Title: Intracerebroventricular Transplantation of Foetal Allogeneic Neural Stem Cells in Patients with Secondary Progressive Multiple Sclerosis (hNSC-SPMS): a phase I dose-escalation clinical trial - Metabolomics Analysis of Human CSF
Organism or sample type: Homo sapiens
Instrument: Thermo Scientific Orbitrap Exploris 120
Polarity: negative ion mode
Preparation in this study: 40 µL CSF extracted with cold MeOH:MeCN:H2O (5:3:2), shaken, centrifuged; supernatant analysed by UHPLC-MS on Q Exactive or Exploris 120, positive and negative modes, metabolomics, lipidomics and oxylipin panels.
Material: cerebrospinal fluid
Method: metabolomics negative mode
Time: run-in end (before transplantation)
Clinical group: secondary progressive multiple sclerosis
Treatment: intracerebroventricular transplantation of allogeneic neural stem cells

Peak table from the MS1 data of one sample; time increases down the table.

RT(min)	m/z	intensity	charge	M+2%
0.63	647.127	2.0e5	1	-
0.63	231.099	1.6e5	-	-
0.63	697.330	1.6e5	-	-
0.63	784.338	1.4e5	-	-
0.63	229.012	1.4e5	-	-
0.63	396.115	1.3e5	-	-
0.63	785.669	1.1e5	-	-
0.63	260.089	1.0e5	-	-
0.63	515.993	9.6e4	-	-
0.63	425.080	8.5e4	-	-
0.63	349.055	8.1e4	-	-
0.63	640.332	7.7e4	-	-
0.63	245.114	6.8e4	-	-
0.64	497.093	7.8e5	1	-
0.64	75.009	5.4e5	-	-
0.64	70.946	5.0e5	-	-
0.64	193.035	4.4e5	-	-
0.64	296.038	3.3e5	-	-
0.64	645.130	2.5e5	-	-
0.64	117.019	2.3e5	-	-
0.64	197.808	2.2e5	-	-
0.64	695.999	2.1e5	-	-
0.64	80.975	2.1e5	-	-
0.64	836.009	1.9e5	1	-
0.64	89.970	1.8e5	-	-
0.64	123.949	1.6e5	-	-
0.64	695.333	1.5e5	-	-
0.64	329.483	1.4e5	-	-
0.64	785.004	1.4e5	-	-
0.64	837.507	1.4e5	-	-
0.64	103.004	1.2e5	-	-
0.64	356.983	1.2e5	-	-
0.64	250.976	1.1e5	-	-
0.64	500.322	1.1e5	-	-
0.64	230.067	9.1e4	-	-
0.64	99.009	8.5e4	-	-
0.64	247.094	7.4e4	-	-
0.64	140.976	5.6e5	-	-
0.64	142.973	4.8e5	-	-
0.64	195.976	3.7e5	-	-
0.64	72.943	2.9e5	-	-
0.64	365.246	2.9e5	-	-
0.64	193.979	2.7e5	-	-
0.64	572.112	2.4e5	-	-
0.64	87.973	2.3e5	-	-
0.64	694.001	1.9e5	-	-
0.64	694.667	1.7e5	-	-
0.64	197.973	1.7e5	-	-
0.64	307.115	1.7e5	-	-
0.64	500.090	1.7e5	-	-
0.64	197.022	1.6e5	-	-
0.64	125.946	1.5e5	-	-
0.64	783.005	1.4e5	-	-
0.64	330.481	1.2e5	-	-
0.64	719.149	1.1e5	-	-
0.64	498.325	1.1e5	-	-
0.64	393.278	1.1e5	-	-
0.64	199.019	8.0e4	-	-
0.64	99.926	6.4e4	-	-
0.65	148.864	1.4e6	-	-
0.65	248.966	5.2e5	-	-
0.65	170.829	3.5e5	-	-
0.65	170.833	3.3e5	-	-
0.65	172.830	2.2e5	-	-
0.65	140.012	1.3e5	-	-
0.65	575.106	8.0e4	-	-
0.65	262.784	9.9e5	-	-
0.65	154.934	8.5e5	-	-
0.65	182.947	6.8e5	-	-
0.65	202.828	6.8e5	-	-
0.65	184.944	5.6e5	-	-
0.65	160.842	1.6e5	-	-
0.65	115.004	1.3e6	-	-
0.66	508.624	1.0e6	-	-
0.66	390.709	9.9e5	-	-
0.66	568.579	4.8e5	-	-
0.66	784.512	4.1e5	-	-
0.66	332.751	1.2e6	-	-
0.66	282.778	9.2e5	-	-
0.66	156.878	6.4e5	-	-
0.66	108.902	4.9e5	-	-
0.66	192.988	4.6e5	-	-
0.66	173.104	1.8e5	-	-
0.67	260.979	9.7e5	-	-
0.67	262.976	5.5e5	-	-
0.67	320.935	3.9e5	-	-
0.67	124.991	3.2e5	-	-
0.67	120.032	2.9e5	-	-
0.67	205.017	1.1e6	-	-
0.68	402.974	1.4e6	-	-
0.68	213.017	1.2e6	-	-
0.68	320.971	1.2e6	-	-
0.68	512.972	1.0e6	-	-
0.68	666.949	8.4e5	-	-
0.68	219.045	6.2e5	-	-
0.68	74.962	5.8e5	-	-
0.68	267.073	5.6e5	-	-
0.68	748.951	4.5e5	-	-
0.68	186.038	2.5e5	-	-
0.68	309.068	1.4e6	-	-
